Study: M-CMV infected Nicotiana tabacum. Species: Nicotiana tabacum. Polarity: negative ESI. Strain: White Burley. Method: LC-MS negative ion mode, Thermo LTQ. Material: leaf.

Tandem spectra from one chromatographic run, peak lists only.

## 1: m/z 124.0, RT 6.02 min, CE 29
moz:59.8; RelativeIntensity:5 / moz:61.7; RelativeIntensity:17 / moz:79.1; RelativeIntensity:7 / moz:79.8; RelativeIntensity:24 / moz:80.8; RelativeIntensity:5 / moz:90.8; RelativeIntensity:24 / moz:96.6; RelativeIntensity:8 / moz:105.0; RelativeIntensity:2 / moz:123.9; RelativeIntensity:100

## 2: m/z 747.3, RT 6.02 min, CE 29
moz:249.2; RelativeIntensity:10 / moz:251.2; RelativeIntensity:56 / moz:277.2; RelativeIntensity:100 / moz:279.2; RelativeIntensity:19 / moz:487.1; RelativeIntensity:7 / moz:513.3; RelativeIntensity:9

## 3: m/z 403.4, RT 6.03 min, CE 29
moz:148.9; RelativeIntensity:10 / moz:313.4; RelativeIntensity:85 / moz:314.4; RelativeIntensity:16 / moz:331.3; RelativeIntensity:17 / moz:332.4; RelativeIntensity:5 / moz:387.3; RelativeIntensity:100 / moz:388.3; RelativeIntensity:32

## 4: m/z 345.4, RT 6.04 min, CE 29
moz:313.4; RelativeIntensity:100 / moz:314.4; RelativeIntensity:20 / moz:331.3; RelativeIntensity:28 / moz:332.3; RelativeIntensity:8

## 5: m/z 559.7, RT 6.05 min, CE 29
moz:427.5; RelativeIntensity:100 / moz:428.5; RelativeIntensity:30

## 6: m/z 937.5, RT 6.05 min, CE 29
moz:540.3; RelativeIntensity:9 / moz:555.3; RelativeIntensity:100 / moz:627.3; RelativeIntensity:6 / moz:878.5; RelativeIntensity:6 / moz:907.7; RelativeIntensity:95 / moz:908.6; RelativeIntensity:8

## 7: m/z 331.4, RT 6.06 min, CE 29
moz:313.2; RelativeIntensity:100 / moz:314.2; RelativeIntensity:25 / moz:331.3; RelativeIntensity:27

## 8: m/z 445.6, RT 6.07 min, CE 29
moz:190.9; RelativeIntensity:12 / moz:295.2; RelativeIntensity:5 / moz:313.2; RelativeIntensity:100 / moz:314.3; RelativeIntensity:22 / moz:331.3; RelativeIntensity:18 / moz:332.3; RelativeIntensity:5 / moz:415.4; RelativeIntensity:37 / moz:416.5; RelativeIntensity:13 / moz:427.5; RelativeIntensity:13 / moz:428.6; RelativeIntensity:5

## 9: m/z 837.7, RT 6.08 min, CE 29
moz:559.3; RelativeIntensity:100 / moz:560.3; RelativeIntensity:25

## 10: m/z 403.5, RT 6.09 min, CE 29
moz:148.8; RelativeIntensity:10 / moz:313.2; RelativeIntensity:80 / moz:314.3; RelativeIntensity:17 / moz:331.3; RelativeIntensity:15 / moz:332.3; RelativeIntensity:5 / moz:387.3; RelativeIntensity:100 / moz:388.3; RelativeIntensity:31

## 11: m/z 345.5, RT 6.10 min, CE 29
moz:313.3; RelativeIntensity:100 / moz:314.3; RelativeIntensity:23 / moz:331.2; RelativeIntensity:28 / moz:332.4; RelativeIntensity:8

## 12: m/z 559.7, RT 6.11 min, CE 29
moz:427.4; RelativeIntensity:100 / moz:428.4; RelativeIntensity:33
